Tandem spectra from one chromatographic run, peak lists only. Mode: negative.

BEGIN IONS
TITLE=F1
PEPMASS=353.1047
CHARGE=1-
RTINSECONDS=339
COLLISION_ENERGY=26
111.042 162
111.078 20
112.046 26
129.052 64
135.117 19
144.036 75
152.033 21
155.032 278
171.050 25
173.019 88
173.042 999
174.028 22
174.046 135
175.048 20
187.096 21
197.014 23
198.998 21
238.061 24
265.065 32
267.006 22
285.058 33
320.068 20
END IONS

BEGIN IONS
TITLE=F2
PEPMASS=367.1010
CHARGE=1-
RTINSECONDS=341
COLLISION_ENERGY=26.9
103.028 56
113.022 549
114.022 61
115.018 999
116.022 78
125.027 48
127.017 103
128.018 53
144.031 36
145.025 64
157.027 255
169.030 52
170.030 81
171.032 26
187.038 825
188.042 107
204.916 30
205.052 60
217.048 66
267.013 46
277.069 176
367.098 110
END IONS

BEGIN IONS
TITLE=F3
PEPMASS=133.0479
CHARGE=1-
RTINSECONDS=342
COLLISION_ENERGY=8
132.862 210
132.973 150
132.989 125
133.046 999
END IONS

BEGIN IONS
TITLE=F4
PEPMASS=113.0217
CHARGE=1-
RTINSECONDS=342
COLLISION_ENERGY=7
113.022 999
END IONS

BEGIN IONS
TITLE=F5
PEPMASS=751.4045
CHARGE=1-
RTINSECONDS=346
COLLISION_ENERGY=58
101.020 25
112.982 16
113.021 28
119.014 19
119.029 22
137.089 17
148.075 21
153.997 27
182.984 19
216.988 30
241.028 22
278.217 16
285.036 15
299.048 24
337.303 33
355.251 29
355.317 999
356.274 19
356.319 289
443.998 22
462.986 21
667.994 16
END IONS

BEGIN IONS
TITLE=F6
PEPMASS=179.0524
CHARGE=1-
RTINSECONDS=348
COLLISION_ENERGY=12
117.013 521
119.029 462
136.015 999
151.036 552
END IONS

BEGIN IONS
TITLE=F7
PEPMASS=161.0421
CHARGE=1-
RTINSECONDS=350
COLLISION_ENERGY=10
118.024 999
119.013 476
119.043 233
134.059 632
147.039 519
END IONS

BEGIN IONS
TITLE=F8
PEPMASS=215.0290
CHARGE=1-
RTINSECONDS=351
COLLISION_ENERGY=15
101.021 927
113.022 999
115.055 490
161.041 198
172.104 748
END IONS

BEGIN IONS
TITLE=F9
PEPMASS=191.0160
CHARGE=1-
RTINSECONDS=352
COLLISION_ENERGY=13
101.021 44
102.987 154
103.002 999
103.023 35
104.003 75
111.008 172
112.009 30
114.996 37
117.020 47
133.027 29
134.030 195
149.051 24
173.005 68
173.042 123
175.040 239
176.046 57
178.038 79
191.015 241
END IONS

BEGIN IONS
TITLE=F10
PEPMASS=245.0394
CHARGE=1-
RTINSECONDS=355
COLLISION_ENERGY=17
101.022 999
113.022 282
119.031 678
123.007 74
125.021 191
128.029 138
131.033 87
132.011 150
133.022 169
143.033 121
146.065 117
157.063 100
158.036 166
158.064 98
176.994 184
186.030 135
190.016 157
191.055 210
201.052 246
206.985 106
207.049 79
219.028 114
END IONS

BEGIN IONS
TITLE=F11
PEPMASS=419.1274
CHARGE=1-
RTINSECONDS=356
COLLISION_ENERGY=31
113.058 269
115.018 401
117.032 504
122.034 302
136.082 304
141.013 999
145.028 455
145.050 274
150.029 608
151.930 316
152.994 281
156.980 400
162.029 293
163.031 413
177.049 264
181.999 337
187.033 260
187.079 310
201.027 312
222.016 260
314.983 246
380.993 247
END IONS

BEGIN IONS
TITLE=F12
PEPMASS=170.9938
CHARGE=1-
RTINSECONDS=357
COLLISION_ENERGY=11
101.000 40
102.982 129
111.006 58
119.014 89
127.005 44
128.069 138
131.013 40
132.977 105
133.030 189
137.932 127
145.028 68
170.994 999
END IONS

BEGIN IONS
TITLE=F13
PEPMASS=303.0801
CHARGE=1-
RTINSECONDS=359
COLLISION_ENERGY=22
101.048 199
103.000 250
105.016 999
109.037 211
114.999 497
120.974 287
125.872 460
134.032 241
138.997 428
154.988 194
170.992 195
173.019 193
199.125 193
215.006 320
216.003 196
217.009 202
218.997 199
219.064 201
221.000 246
231.120 258
245.006 229
267.007 220
END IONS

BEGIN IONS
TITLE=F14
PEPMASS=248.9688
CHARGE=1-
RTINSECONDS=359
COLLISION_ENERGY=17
112.995 31
113.062 40
114.023 20
115.018 37
116.994 40
140.996 28
156.056 25
159.041 24
163.036 13
172.998 16
204.070 16
207.026 44
207.150 12
210.006 30
222.998 27
228.970 24
230.988 15
231.019 10
248.967 999
END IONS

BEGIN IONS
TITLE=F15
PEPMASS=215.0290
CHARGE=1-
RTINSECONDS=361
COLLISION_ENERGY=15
101.069 255
102.951 999
115.037 966
117.994 708
119.032 146
131.084 286
132.019 971
140.984 392
159.059 326
171.091 175
189.021 265
END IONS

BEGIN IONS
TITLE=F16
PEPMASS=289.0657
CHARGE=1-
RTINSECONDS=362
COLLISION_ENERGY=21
101.023 984
118.991 591
120.042 831
123.041 629
139.031 678
144.990 622
157.062 543
158.033 587
162.029 612
171.101 999
180.038 887
183.133 549
188.994 694
189.042 535
201.053 951
203.104 534
215.037 760
217.099 871
245.000 673
247.065 761
253.081 676
271.980 933
END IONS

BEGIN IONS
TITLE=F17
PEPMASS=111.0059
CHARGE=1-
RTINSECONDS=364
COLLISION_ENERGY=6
111.006 999
END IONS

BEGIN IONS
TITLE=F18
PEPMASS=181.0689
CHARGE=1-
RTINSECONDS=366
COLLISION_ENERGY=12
101.021 999
109.026 93
115.025 105
124.007 315
143.863 68
149.038 105
151.086 255
163.036 108
166.034 25
179.054 56
181.070 315
END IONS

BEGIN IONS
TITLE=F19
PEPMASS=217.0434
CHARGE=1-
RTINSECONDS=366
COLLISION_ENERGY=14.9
101.020 598
103.004 493
103.025 999
104.992 221
144.044 497
144.985 546
159.041 260
162.042 308
163.059 536
178.988 196
181.064 536
182.074 169
183.063 110
END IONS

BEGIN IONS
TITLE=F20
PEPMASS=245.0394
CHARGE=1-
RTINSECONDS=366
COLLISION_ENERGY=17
101.021 999
105.017 117
111.005 257
113.020 344
117.051 65
119.013 152
119.034 420
132.035 123
140.070 118
142.065 52
143.030 140
145.027 62
159.002 128
166.994 50
171.027 76
185.056 44
186.057 85
203.078 116
204.025 53
206.980 167
218.994 72
227.004 75
END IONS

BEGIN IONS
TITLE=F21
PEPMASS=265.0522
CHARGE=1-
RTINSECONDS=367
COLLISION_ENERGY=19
101.022 37
110.068 14
111.006 999
112.009 78
119.901 11
124.015 12
135.037 16
136.012 10
137.018 11
146.032 15
151.036 57
161.077 14
173.000 13
176.975 11
177.060 22
178.075 10
198.004 13
204.054 13
207.085 12
222.993 15
238.020 13
247.013 12
END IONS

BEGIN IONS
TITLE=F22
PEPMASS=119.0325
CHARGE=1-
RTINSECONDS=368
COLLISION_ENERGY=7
101.023 999
END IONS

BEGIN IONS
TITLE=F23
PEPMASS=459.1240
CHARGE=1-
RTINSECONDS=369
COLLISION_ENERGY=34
121.027 52
122.035 66
149.021 132
150.029 707
151.033 77
159.042 360
160.049 470
161.052 92
164.044 65
165.053 999
166.054 76
175.049 56
175.072 134
180.041 98
195.063 105
204.021 73
204.038 180
219.063 395
220.064 96
242.285 58
300.023 137
301.029 81
END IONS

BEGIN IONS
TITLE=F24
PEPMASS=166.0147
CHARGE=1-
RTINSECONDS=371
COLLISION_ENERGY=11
100.035 66
102.053 198
106.960 91
106.978 337
107.017 21
109.026 99
115.041 96
124.003 83
125.021 56
132.861 70
152.009 119
166.016 999
END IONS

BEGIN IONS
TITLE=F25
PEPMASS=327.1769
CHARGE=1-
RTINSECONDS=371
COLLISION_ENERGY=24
101.021 150
113.021 81
121.025 72
124.015 372
126.098 84
135.044 85
145.011 177
159.026 74
165.123 67
170.000 58
211.203 183
227.019 72
237.150 93
239.199 999
240.201 123
241.206 70
255.192 312
265.174 238
266.177 155
288.951 59
299.060 73
301.965 96
END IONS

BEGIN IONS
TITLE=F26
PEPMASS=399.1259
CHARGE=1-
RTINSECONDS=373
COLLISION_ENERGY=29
101.022 779
113.021 514
114.025 179
115.017 198
134.044 252
143.030 203
147.043 208
171.045 494
175.038 385
177.018 180
181.067 178
189.055 999
200.056 155
207.063 777
208.068 182
225.993 190
231.000 270
249.076 201
267.023 159
279.084 372
309.095 169
342.163 169
END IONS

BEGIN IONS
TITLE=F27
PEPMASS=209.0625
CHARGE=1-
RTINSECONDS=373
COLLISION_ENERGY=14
101.023 999
104.985 168
119.033 434
122.034 433
123.040 161
127.074 451
138.014 299
140.992 371
145.048 289
151.001 509
164.038 95
168.022 140
168.044 44
170.891 751
184.008 250
190.038 121
192.036 113
193.007 235
193.068 173
END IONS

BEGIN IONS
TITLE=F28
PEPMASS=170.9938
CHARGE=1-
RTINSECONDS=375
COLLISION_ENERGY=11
111.004 39
170.994 999
END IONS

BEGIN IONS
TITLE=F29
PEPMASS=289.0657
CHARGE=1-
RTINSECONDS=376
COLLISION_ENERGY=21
101.023 559
102.051 241
125.021 381
161.040 416
162.050 213
164.006 999
180.986 463
184.998 859
185.136 292
202.052 449
211.128 514
253.083 501
END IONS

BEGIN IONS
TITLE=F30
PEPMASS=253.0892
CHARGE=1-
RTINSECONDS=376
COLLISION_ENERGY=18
101.022 999
102.009 76
106.980 42
113.014 292
114.023 70
119.010 56
119.032 40
135.041 133
161.003 21
170.982 75
177.023 42
189.967 173
201.828 42
225.026 106
235.988 22
239.085 139
253.089 358
END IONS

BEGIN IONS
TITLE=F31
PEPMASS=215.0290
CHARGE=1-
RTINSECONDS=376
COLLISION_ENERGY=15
101.023 440
110.994 667
119.010 552
123.044 356
153.009 999
166.985 402
175.021 151
181.071 884
END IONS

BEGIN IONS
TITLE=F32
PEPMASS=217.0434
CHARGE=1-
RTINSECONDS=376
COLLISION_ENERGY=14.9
155.030 999
169.986 522
181.068 227
182.074 361
202.046 364
202.937 226
209.205 113
END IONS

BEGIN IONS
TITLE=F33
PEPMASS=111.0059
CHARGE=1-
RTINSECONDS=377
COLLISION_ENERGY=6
111.005 999
END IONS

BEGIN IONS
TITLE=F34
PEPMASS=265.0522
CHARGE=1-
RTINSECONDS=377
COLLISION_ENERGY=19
109.029 15
111.006 999
112.009 105
113.007 28
114.993 11
117.013 11
125.021 30
133.021 24
134.021 10
134.035 70
148.049 24
153.026 18
154.992 32
159.024 26
166.990 22
196.990 21
END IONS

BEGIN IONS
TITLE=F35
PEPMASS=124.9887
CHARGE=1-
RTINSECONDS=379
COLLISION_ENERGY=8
106.979 368
107.981 49
108.975 51
124.988 999
END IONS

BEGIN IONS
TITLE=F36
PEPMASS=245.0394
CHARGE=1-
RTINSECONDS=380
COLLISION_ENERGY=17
101.023 366
102.023 70
104.983 68
111.004 65
113.059 258
119.033 999
121.028 64
129.012 110
139.015 70
142.104 101
143.030 109
144.119 92
159.015 140
166.855 80
167.080 206
175.059 215
184.998 115
202.004 268
203.012 114
209.059 128
211.083 153
217.100 185
END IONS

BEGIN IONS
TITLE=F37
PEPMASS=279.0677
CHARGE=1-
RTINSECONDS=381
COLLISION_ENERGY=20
109.026 90
111.006 999
112.980 60
113.021 77
115.036 297
118.036 84
119.014 93
119.033 57
123.044 83
123.953 114
125.021 120
135.054 125
143.014 93
143.030 108
145.029 84
150.039 58
169.025 108
171.046 84
178.996 57
214.984 68
238.047 68
245.098 64
END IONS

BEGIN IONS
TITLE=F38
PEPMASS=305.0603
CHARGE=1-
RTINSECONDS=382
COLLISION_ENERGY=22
101.023 29
103.000 27
105.017 57
113.004 76
124.986 48
125.020 26
125.049 32
127.868 32
129.016 999
130.096 73
145.027 36
146.052 59
151.933 35
169.007 26
177.017 46
177.036 121
181.919 25
216.029 59
229.064 40
234.856 25
257.997 29
287.989 42
END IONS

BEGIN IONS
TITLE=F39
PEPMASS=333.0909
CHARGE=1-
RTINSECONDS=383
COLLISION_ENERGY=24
101.021 536
103.038 439
109.991 289
111.006 450
113.019 637
113.100 574
114.997 627
115.018 453
119.016 999
124.988 619
135.065 334
141.051 454
149.040 290
153.052 419
203.056 324
207.046 423
208.910 289
212.000 367
266.982 286
297.113 560
314.983 384
316.953 287
END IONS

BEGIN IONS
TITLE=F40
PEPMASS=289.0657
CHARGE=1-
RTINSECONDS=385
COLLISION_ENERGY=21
240.986 999
END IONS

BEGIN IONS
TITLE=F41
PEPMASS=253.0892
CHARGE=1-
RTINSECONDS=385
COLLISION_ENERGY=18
101.023 999
113.022 337
114.024 162
119.033 242
131.029 38
134.038 77
150.047 76
152.034 57
161.042 210
END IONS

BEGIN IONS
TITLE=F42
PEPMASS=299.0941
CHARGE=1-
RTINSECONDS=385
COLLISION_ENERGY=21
101.022 999
102.023 185
113.022 801
114.061 78
119.032 447
121.026 53
125.022 179
131.030 185
143.033 119
150.047 57
161.042 364
161.064 30
179.049 240
231.999 48
253.087 466
254.092 159
271.019 34
END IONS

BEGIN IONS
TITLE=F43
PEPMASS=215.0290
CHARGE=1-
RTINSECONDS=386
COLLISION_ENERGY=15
129.017 999
144.006 673
END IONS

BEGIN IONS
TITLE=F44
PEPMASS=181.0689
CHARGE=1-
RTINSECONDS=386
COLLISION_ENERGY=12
101.022 431
119.029 99
124.007 105
141.046 200
150.997 71
165.038 100
181.071 999
END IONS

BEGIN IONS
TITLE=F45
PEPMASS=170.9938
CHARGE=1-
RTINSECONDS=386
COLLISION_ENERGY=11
101.006 155
111.006 250
124.967 106
132.985 37
154.993 273
168.971 137
170.995 999
END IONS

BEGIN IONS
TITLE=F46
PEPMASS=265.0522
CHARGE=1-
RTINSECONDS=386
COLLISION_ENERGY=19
100.009 16
111.006 999
112.008 94
154.997 22
173.011 16
178.991 21
265.053 13
END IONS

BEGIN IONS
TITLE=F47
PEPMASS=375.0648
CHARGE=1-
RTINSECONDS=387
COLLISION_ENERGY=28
101.021 87
109.998 160
111.005 229
111.042 67
113.022 634
115.036 146
119.033 101
121.901 101
123.009 228
124.989 169
129.016 999
140.971 115
149.042 70
159.023 382
161.044 279
163.036 119
201.150 91
202.984 132
221.068 82
258.043 78
268.945 108
321.070 89
END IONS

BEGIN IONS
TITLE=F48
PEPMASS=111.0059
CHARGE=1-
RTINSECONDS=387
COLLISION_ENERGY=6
111.002 999
111.079 260
END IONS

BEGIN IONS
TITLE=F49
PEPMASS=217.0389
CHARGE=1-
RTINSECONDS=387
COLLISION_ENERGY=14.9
111.038 514
115.037 819
126.024 553
127.050 267
129.052 445
140.101 999
147.990 408
171.068 534
174.971 168
175.040 637
END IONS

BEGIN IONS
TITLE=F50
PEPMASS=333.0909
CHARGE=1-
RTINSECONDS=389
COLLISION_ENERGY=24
101.020 135
111.005 207
119.033 519
124.986 635
129.015 999
135.026 81
141.010 249
158.007 108
161.040 223
176.023 126
179.005 125
274.126 115
297.113 511
END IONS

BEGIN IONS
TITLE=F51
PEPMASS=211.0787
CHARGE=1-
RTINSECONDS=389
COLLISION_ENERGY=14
101.021 999
101.071 82
103.039 27
109.032 35
113.021 116
115.035 59
119.033 86
124.003 92
127.040 95
133.050 53
144.007 57
149.039 61
179.052 34
193.065 98
211.079 605
END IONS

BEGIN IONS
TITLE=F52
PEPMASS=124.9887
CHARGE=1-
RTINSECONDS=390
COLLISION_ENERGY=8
106.978 85
124.987 999
END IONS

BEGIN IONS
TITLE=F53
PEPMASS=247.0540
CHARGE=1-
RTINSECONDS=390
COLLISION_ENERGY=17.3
101.021 358
113.012 100
115.038 123
116.069 52
119.033 199
121.038 81
121.047 74
135.041 61
181.001 80
189.953 60
191.050 24
193.067 227
194.061 42
204.035 34
209.064 40
211.052 136
211.079 999
212.080 108
END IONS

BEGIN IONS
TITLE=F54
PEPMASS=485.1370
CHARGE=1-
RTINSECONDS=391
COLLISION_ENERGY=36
101.022 267
111.006 999
118.028 173
125.022 652
127.050 157
128.033 147
137.022 175
141.027 159
143.026 167
149.059 265
165.050 375
168.998 180
169.013 179
180.064 211
251.981 195
284.014 174
307.966 165
323.107 147
334.977 220
421.089 219
425.106 163
471.176 195
END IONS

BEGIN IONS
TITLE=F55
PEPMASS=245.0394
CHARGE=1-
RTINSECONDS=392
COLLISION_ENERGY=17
101.021 514
102.020 24
111.005 64
113.003 13
113.025 43
115.036 14
119.033 209
120.035 22
131.032 53
136.978 35
141.030 28
141.104 15
143.033 56
149.042 31
162.996 21
172.095 33
185.997 28
193.069 134
211.078 999
212.082 43
219.022 16
END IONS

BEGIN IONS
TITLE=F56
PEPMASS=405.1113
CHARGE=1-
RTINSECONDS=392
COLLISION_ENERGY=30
101.021 131
101.067 117
111.018 112
113.003 179
113.021 351
121.010 114
124.990 385
125.022 652
126.024 121
129.015 346
143.051 156
150.028 144
151.021 185
151.039 182
152.039 201
153.018 225
169.977 167
187.038 212
189.031 137
205.033 999
258.972 129
278.049 118
END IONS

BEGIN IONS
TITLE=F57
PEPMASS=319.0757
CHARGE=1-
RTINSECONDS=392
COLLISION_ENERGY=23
102.054 498
113.018 964
116.051 291
119.027 307
119.977 502
124.004 299
127.019 534
134.996 261
138.016 760
142.020 378
154.040 486
162.022 456
177.036 451
193.088 999
202.992 769
205.004 468
212.842 347
250.999 491
252.971 499
259.988 289
278.997 687
298.988 330
END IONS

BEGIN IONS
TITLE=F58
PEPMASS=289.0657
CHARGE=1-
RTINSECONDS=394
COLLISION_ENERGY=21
113.017 174
115.012 350
119.011 119
125.025 210
125.093 492
130.062 449
130.084 405
151.108 879
168.108 383
216.059 237
218.791 148
247.048 999
250.955 869
END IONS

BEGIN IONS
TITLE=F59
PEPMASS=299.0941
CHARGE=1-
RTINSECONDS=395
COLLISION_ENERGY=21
101.020 999
107.007 217
107.034 255
113.021 412
119.033 451
119.969 121
120.036 342
129.016 192
137.023 185
138.054 288
147.039 296
151.001 650
151.047 198
171.109 374
175.026 140
206.076 149
208.907 300
227.029 179
234.067 204
252.978 107
253.093 431
271.016 426
END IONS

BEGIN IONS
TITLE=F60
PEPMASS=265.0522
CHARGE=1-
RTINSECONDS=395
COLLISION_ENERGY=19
101.020 19
111.006 999
112.009 48
112.993 27
113.010 15
114.996 12
123.010 12
129.016 19
131.032 19
133.041 22
137.052 20
204.055 22
216.951 12
222.048 17
248.978 18
END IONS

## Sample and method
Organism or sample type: Homo sapiens
Instrument: Agilent 6550 QTOF
Study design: Case-control metabolomics of follicular fluid from women undergoing IVF, comparing women with unexplained infertility to controls whose male partners had abnormal semen parameters. Samples were analysed by HILIC and reversed-phase LC-MS/MS in positive and negative modes.
Material: follicular fluid
Method: HILIC negative mode
Clinical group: unexplained infertility
Sample: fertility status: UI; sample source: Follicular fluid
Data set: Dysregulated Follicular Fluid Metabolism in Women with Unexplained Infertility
